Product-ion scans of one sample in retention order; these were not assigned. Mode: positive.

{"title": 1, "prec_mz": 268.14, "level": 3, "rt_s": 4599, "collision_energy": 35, "msms": [[212.156,100],[252.183,5]]}

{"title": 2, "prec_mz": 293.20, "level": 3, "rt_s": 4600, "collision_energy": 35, "msms": [[95.101,6],[134.964,7],[146.966,9],[150.974,23],[154.879,5],[162.910,5],[165.339,3],[175.172,3],[191.095,17],[197.301,3],[213.164,3],[215.236,13],[221.352,10],[235.343,14],[237.257,6],[238.958,11],[241.248,5],[247.411,5],[250.976,5],[257.399,11],[265.111,14],[275.142,100]]}

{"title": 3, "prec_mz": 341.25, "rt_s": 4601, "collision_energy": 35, "msms": [[247.149,5],[323.217,100]]}

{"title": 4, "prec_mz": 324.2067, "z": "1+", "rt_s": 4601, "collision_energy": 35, "msms": [[212.095,3],[268.181,100]]}

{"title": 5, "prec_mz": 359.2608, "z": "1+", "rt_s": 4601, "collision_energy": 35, "msms": [[247.200,6],[251.248,15],[310.216,5],[323.248,5],[327.777,3],[341.260,100]]}

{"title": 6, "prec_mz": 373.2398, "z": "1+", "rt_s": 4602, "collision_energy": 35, "msms": [[145.119,6],[173.182,3],[183.118,4],[196.015,3],[214.222,6],[219.221,4],[225.128,4],[227.127,4],[236.245,11],[241.299,4],[242.943,6],[259.141,3],[271.006,10],[279.321,7],[282.136,7],[282.739,6],[285.193,9],[294.055,4],[311.169,12],[313.227,9],[316.142,8],[324.079,7],[332.873,7],[337.328,5],[345.230,10],[355.096,100],[355.727,5],[356.413,11]]}

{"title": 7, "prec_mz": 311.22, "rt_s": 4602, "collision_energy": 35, "msms": [[229.000,4],[253.069,8],[275.339,15],[293.260,100]]}

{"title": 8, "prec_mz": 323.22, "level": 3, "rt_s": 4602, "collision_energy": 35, "msms": [[95.039,27],[96.973,12],[104.986,10],[113.194,9],[118.915,11],[121.321,6],[136.968,9],[149.071,20],[152.832,6],[156.899,12],[177.138,27],[181.253,18],[182.990,15],[197.096,7],[204.084,16],[209.009,12],[211.127,10],[239.224,23],[245.350,18],[247.202,42],[257.206,12],[279.328,14],[281.262,10],[286.922,17],[293.223,9],[295.304,21],[303.364,15],[305.322,100]]}

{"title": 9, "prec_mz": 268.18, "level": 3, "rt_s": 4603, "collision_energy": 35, "msms": [[212.132,100],[252.173,10]]}

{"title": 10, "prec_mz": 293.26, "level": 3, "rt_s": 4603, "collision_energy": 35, "msms": [[109.079,7],[123.267,5],[141.044,9],[162.991,4],[165.177,3],[169.181,7],[175.063,7],[180.996,15],[183.081,15],[193.146,12],[195.299,7],[196.702,9],[199.023,10],[207.156,17],[209.374,15],[211.075,10],[217.034,6],[229.305,14],[233.255,10],[235.333,31],[247.239,18],[251.099,10],[252.101,5],[257.318,20],[261.624,3],[274.629,7],[275.307,100]]}

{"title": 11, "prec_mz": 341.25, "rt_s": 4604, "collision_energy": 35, "msms": [[247.239,4],[323.312,100]]}

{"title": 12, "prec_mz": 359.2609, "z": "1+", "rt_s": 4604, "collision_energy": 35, "msms": [[247.134,4],[251.241,18],[267.093,4],[309.903,3],[323.379,9],[341.257,100]]}

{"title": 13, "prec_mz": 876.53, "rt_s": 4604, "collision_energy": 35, "msms": [[662.745,28],[665.318,12],[858.372,33],[859.278,100],[863.231,48]]}

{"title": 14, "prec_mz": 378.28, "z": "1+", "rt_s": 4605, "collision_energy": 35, "msms": [[125.094,6],[127.164,9],[132.984,12],[141.136,9],[155.010,6],[157.146,13],[158.916,5],[162.873,6],[165.118,4],[168.935,7],[223.174,16],[237.234,9],[250.217,12],[277.227,8],[279.979,11],[288.320,5],[289.015,13],[292.356,7],[306.198,15],[318.232,11],[319.208,5],[329.066,9],[336.055,8],[342.251,9],[343.101,31],[347.084,13],[360.084,100],[361.014,58]]}

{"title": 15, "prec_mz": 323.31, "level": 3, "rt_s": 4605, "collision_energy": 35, "msms": [[93.122,8],[118.946,6],[133.387,5],[151.127,10],[154.918,5],[161.253,18],[163.211,5],[164.930,8],[166.993,6],[169.180,27],[183.077,12],[196.906,5],[199.151,8],[213.313,5],[231.248,12],[237.183,5],[245.339,52],[247.217,29],[253.381,12],[263.317,10],[265.096,11],[267.310,6],[277.396,16],[281.120,9],[287.406,15],[289.458,25],[295.209,6],[305.370,100]]}

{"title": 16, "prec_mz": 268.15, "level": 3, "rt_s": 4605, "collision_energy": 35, "msms": [[212.137,100],[252.096,6]]}

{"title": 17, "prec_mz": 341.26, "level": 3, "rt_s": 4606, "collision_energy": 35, "msms": [[110.928,5],[120.999,8],[135.071,10],[149.015,11],[156.954,7],[163.357,4],[172.967,4],[177.418,5],[185.303,6],[203.062,8],[205.158,5],[230.990,7],[233.208,38],[247.256,24],[251.323,23],[257.362,16],[269.376,9],[273.263,34],[281.824,4],[285.541,5],[311.314,3],[312.232,4],[323.318,100]]}

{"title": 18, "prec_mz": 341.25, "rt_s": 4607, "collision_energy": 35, "msms": [[305.353,4],[323.230,100]]}

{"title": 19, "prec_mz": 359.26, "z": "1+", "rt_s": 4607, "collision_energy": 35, "msms": [[247.235,8],[251.289,16],[265.230,11],[268.910,5],[315.071,5],[323.346,4],[341.280,100]]}

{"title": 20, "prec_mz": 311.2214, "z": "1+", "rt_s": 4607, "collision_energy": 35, "msms": [[195.138,3],[211.167,4],[253.205,8],[275.208,16],[293.255,100]]}

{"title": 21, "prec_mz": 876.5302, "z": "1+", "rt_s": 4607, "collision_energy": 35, "msms": [[387.673,11],[503.308,6],[529.523,3],[533.371,8],[563.120,14],[709.316,7],[791.523,12],[802.664,8],[804.676,5],[839.922,4],[858.437,6],[859.333,100]]}

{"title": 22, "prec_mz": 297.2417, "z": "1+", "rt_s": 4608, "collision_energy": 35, "msms": [[155.076,3],[211.256,7],[224.999,6],[239.196,8],[243.144,11],[253.285,3],[255.297,3],[261.041,5],[279.155,100]]}

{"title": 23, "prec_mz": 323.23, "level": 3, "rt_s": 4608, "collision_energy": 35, "msms": [[104.923,7],[121.036,14],[124.788,17],[135.067,8],[138.969,8],[143.020,9],[149.193,7],[154.975,25],[161.123,12],[169.176,7],[178.636,27],[183.041,11],[197.016,18],[203.147,12],[205.180,8],[209.222,7],[219.033,7],[223.093,20],[245.441,80],[247.404,56],[255.262,23],[277.261,22],[280.435,9],[281.195,19],[283.731,9],[287.207,22],[295.338,29],[305.351,100]]}

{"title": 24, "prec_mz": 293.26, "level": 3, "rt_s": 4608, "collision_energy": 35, "msms": [[141.133,3],[149.103,4],[157.141,3],[159.207,7],[160.896,6],[165.168,3],[168.940,15],[172.909,4],[179.110,7],[183.229,5],[189.087,15],[191.065,4],[195.080,4],[197.311,11],[199.302,10],[203.375,4],[207.392,3],[211.158,10],[215.220,4],[219.112,4],[233.211,6],[235.150,31],[247.232,4],[251.338,9],[257.276,10],[264.737,4],[275.207,100],[276.194,7]]}

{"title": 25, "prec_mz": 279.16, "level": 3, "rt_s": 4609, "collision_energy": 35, "msms": [[97.095,8],[122.991,6],[133.031,7],[137.199,10],[138.998,5],[145.173,8],[150.893,15],[153.020,8],[154.863,6],[159.024,9],[162.984,23],[165.025,8],[179.072,8],[183.072,19],[191.075,18],[195.243,13],[196.956,12],[203.386,21],[205.263,12],[206.757,23],[209.099,14],[221.315,30],[223.230,12],[233.173,23],[237.203,28],[243.151,47],[251.253,28],[261.256,100]]}

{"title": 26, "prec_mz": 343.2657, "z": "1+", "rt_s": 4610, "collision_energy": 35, "msms": [[282.150,18],[283.159,4],[299.088,5],[310.122,7],[313.176,7],[325.265,100],[327.319,5],[328.147,17],[329.107,4]]}

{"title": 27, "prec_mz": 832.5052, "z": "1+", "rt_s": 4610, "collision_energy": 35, "msms": [[235.169,6],[251.290,7],[269.192,13],[299.256,6],[309.059,10],[312.726,15],[339.127,5],[343.042,5],[356.831,4],[387.254,6],[445.501,4],[489.584,11],[551.207,4],[573.317,4],[598.727,6],[665.425,4],[667.288,8],[683.873,4],[727.020,5],[762.043,4],[790.972,3],[793.734,6],[815.372,100]]}

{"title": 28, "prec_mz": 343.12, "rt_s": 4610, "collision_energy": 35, "msms": [[282.208,24],[299.146,9],[307.225,3],[310.245,5],[313.117,5],[324.362,9],[325.297,100],[327.194,4],[328.214,20]]}

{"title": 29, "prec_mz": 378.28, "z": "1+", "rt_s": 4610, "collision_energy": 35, "msms": [[120.988,24],[137.001,19],[140.843,15],[144.974,28],[161.162,18],[185.222,7],[201.247,26],[215.824,11],[216.945,25],[233.273,11],[237.167,19],[289.117,16],[290.186,7],[295.214,15],[298.192,6],[304.100,10],[309.148,6],[312.862,9],[316.311,7],[318.046,25],[320.103,9],[329.374,8],[337.038,18],[343.154,27],[357.311,8],[360.307,100],[361.090,82],[369.386,24]]}

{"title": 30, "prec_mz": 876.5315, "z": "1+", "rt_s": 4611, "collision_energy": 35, "msms": [[297.344,10],[299.205,4],[339.283,7],[409.222,5],[447.437,28],[485.244,9],[490.766,4],[529.073,17],[533.317,4],[552.425,9],[679.006,15],[688.145,7],[727.282,6],[829.965,7],[832.041,12],[854.008,14],[859.466,100]]}

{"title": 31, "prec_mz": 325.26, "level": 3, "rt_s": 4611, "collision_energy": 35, "msms": [[102.913,3],[108.986,3],[129.038,4],[135.178,6],[151.005,4],[168.908,3],[183.239,4],[185.017,4],[193.179,6],[197.025,6],[208.945,3],[211.213,5],[225.169,6],[227.266,5],[247.332,44],[251.385,5],[289.402,7],[307.341,100]]}

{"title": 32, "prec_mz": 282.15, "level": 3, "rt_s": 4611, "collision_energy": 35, "msms": [[83.498,9],[132.199,17],[183.126,12],[251.212,35],[254.128,100],[267.141,85],[268.065,5]]}

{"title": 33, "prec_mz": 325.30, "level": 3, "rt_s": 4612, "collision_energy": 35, "msms": [[95.240,9],[109.134,8],[115.208,18],[123.201,8],[128.698,7],[137.052,6],[143.297,5],[153.175,16],[155.142,6],[168.966,7],[171.231,22],[183.172,10],[185.243,11],[186.949,12],[197.113,13],[199.091,5],[211.208,24],[225.391,11],[227.151,7],[247.183,57],[249.044,12],[251.073,8],[257.357,7],[264.955,13],[283.289,5],[289.389,7],[301.494,6],[307.299,100]]}

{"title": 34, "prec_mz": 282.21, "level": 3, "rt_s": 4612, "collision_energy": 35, "msms": [[78.823,4],[150.005,6],[251.404,6],[252.151,9],[254.205,85],[265.735,20],[266.996,100],[268.085,14]]}

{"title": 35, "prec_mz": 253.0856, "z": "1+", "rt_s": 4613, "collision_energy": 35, "msms": [[96.966,10],[128.933,10],[131.061,6],[133.005,6],[141.059,5],[150.958,100],[151.964,15],[154.973,4],[160.799,3],[169.115,8],[178.951,6],[183.073,7],[185.156,11],[186.120,7],[191.125,3],[193.032,4],[197.052,3],[199.181,7],[206.962,9],[211.172,5],[217.103,10],[223.132,5],[225.240,11],[235.086,75],[238.150,11],[239.204,6],[244.245,10],[253.084,20]]}

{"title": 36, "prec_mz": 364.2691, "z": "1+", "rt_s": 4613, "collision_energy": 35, "msms": [[126.932,4],[133.004,6],[148.991,4],[154.981,5],[163.106,16],[165.184,4],[169.017,10],[183.225,10],[184.993,7],[186.987,10],[190.921,10],[203.105,7],[224.791,5],[242.032,7],[253.190,8],[274.175,4],[275.324,10],[277.104,6],[289.811,7],[298.681,3],[305.138,35],[308.212,5],[315.703,11],[322.185,6],[323.305,5],[329.067,33],[346.075,100],[347.158,18]]}

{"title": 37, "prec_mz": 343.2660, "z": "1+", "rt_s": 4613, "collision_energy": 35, "msms": [[282.181,19],[299.159,5],[307.304,5],[310.279,3],[313.218,4],[325.309,100],[328.184,20]]}

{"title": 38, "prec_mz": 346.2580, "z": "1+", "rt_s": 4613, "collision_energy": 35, "msms": [[105.018,9],[123.059,6],[140.894,8],[154.831,16],[181.131,7],[192.937,23],[195.059,8],[205.003,14],[206.956,9],[212.267,9],[213.013,11],[215.108,7],[223.115,10],[225.025,6],[234.964,10],[237.296,31],[253.243,39],[257.121,10],[269.004,9],[275.194,14],[293.237,13],[295.229,11],[297.170,11],[304.195,15],[315.311,11],[327.726,44],[328.348,100],[328.975,61]]}

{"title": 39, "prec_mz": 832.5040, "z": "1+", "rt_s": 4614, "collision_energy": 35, "msms": [[269.094,13],[299.122,8],[352.956,14],[358.870,30],[485.283,37],[491.581,13],[595.168,16],[682.711,16],[708.959,7],[727.135,58],[814.347,5],[815.151,100],[815.777,47]]}

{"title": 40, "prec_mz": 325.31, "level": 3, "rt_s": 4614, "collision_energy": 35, "msms": [[94.928,3],[108.920,5],[128.824,4],[137.148,8],[143.087,7],[154.955,5],[169.099,3],[171.035,7],[180.990,4],[183.131,8],[185.226,5],[197.026,9],[209.199,3],[211.110,7],[225.160,18],[237.135,5],[247.217,34],[251.185,3],[279.130,5],[283.118,4],[289.399,4],[307.273,100]]}

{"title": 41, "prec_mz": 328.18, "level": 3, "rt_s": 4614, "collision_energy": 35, "msms": [[282.200,100],[299.038,14],[313.428,18]]}

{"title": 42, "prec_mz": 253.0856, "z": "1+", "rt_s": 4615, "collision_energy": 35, "msms": [[95.034,4],[97.004,6],[104.926,4],[128.846,10],[134.861,6],[137.060,5],[149.039,4],[151.000,100],[151.922,4],[156.995,5],[168.912,12],[179.140,14],[179.946,4],[181.071,5],[182.133,7],[199.165,29],[201.221,4],[207.240,6],[209.825,10],[217.205,41],[226.109,5],[235.170,83],[235.954,7],[238.212,30],[239.160,10]]}

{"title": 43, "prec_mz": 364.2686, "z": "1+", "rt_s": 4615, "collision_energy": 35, "msms": [[113.021,8],[114.923,8],[118.952,7],[127.024,18],[133.037,6],[135.057,11],[148.978,8],[151.101,8],[153.113,16],[156.839,10],[159.059,8],[185.217,15],[203.102,21],[207.002,7],[233.073,8],[235.272,19],[237.230,10],[241.165,7],[273.897,9],[283.304,9],[285.355,9],[305.223,23],[315.311,11],[319.894,10],[322.836,6],[327.989,6],[346.191,100],[347.283,80]]}

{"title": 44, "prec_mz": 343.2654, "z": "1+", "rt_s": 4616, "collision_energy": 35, "msms": [[282.319,8],[307.275,4],[325.255,100],[328.191,11]]}

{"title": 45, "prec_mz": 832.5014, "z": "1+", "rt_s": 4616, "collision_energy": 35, "msms": [[269.199,9],[299.123,5],[311.211,6],[359.347,14],[441.142,5],[491.435,4],[529.305,4],[533.139,9],[535.314,6],[621.232,3],[709.561,4],[727.009,4],[813.274,5],[815.220,100]]}

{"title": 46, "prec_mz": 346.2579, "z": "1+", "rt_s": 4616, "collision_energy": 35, "msms": [[139.084,10],[150.996,9],[199.067,26],[203.167,17],[211.153,14],[215.043,8],[223.125,21],[232.012,7],[235.131,14],[250.994,7],[257.061,6],[261.268,23],[263.228,16],[271.975,11],[275.265,40],[279.814,8],[283.195,7],[293.149,28],[295.173,5],[296.870,23],[311.125,38],[315.103,35],[317.220,12],[327.204,6],[327.984,65],[328.979,100],[333.189,6],[337.248,17]]}

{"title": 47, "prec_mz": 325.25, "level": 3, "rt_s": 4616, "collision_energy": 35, "msms": [[109.167,5],[143.059,5],[155.001,7],[156.854,5],[158.929,4],[169.035,8],[183.317,5],[185.055,11],[195.203,3],[197.044,5],[211.245,6],[215.354,8],[225.239,5],[229.297,5],[237.109,4],[247.267,33],[263.328,4],[289.290,9],[307.272,100]]}

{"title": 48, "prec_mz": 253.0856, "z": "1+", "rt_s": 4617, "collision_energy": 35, "msms": [[90.909,5],[132.950,4],[149.131,5],[150.937,93],[151.990,5],[162.937,3],[167.108,10],[169.049,3],[172.085,3],[179.035,4],[193.171,4],[195.219,4],[199.149,5],[217.042,42],[225.113,13],[225.769,7],[231.167,4],[235.235,100],[238.065,27],[238.945,7]]}

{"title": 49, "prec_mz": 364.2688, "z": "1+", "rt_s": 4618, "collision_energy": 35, "msms": [[107.014,7],[123.126,4],[126.958,9],[135.014,4],[141.042,11],[153.156,6],[162.876,9],[177.134,6],[185.154,10],[189.168,7],[191.027,7],[199.032,11],[202.992,11],[223.150,8],[239.221,7],[268.791,7],[278.925,10],[305.158,29],[308.318,14],[309.918,4],[323.318,8],[326.330,4],[328.287,27],[329.117,8],[334.150,15],[346.189,100],[347.126,22],[355.122,14]]}

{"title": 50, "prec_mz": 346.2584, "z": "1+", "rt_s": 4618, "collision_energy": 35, "msms": [[127.147,8],[153.062,6],[161.157,16],[169.052,8],[170.965,11],[181.189,8],[200.943,5],[211.208,37],[217.079,6],[220.829,10],[223.138,17],[232.936,21],[239.218,6],[251.067,24],[253.115,18],[267.076,17],[273.062,6],[275.172,27],[279.220,30],[293.330,27],[297.350,8],[298.707,5],[302.324,9],[310.216,18],[311.094,34],[315.170,18],[328.235,100],[329.019,79]]}

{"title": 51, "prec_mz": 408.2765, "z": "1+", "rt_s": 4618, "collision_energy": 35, "msms": [[121.147,3],[122.006,7],[151.841,5],[157.141,5],[171.183,5],[205.201,5],[213.120,6],[257.249,13],[259.243,4],[267.114,7],[269.254,5],[312.934,4],[318.851,6],[323.372,22],[336.298,5],[337.295,7],[341.294,27],[348.990,4],[355.288,11],[359.001,5],[363.211,8],[367.395,3],[372.802,18],[377.440,22],[379.313,5],[390.388,100],[391.340,15]]}

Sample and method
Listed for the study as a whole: food metagenome, blank sample
Mass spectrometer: LTQ-FT (Thermo Fisher Scientific)
Sample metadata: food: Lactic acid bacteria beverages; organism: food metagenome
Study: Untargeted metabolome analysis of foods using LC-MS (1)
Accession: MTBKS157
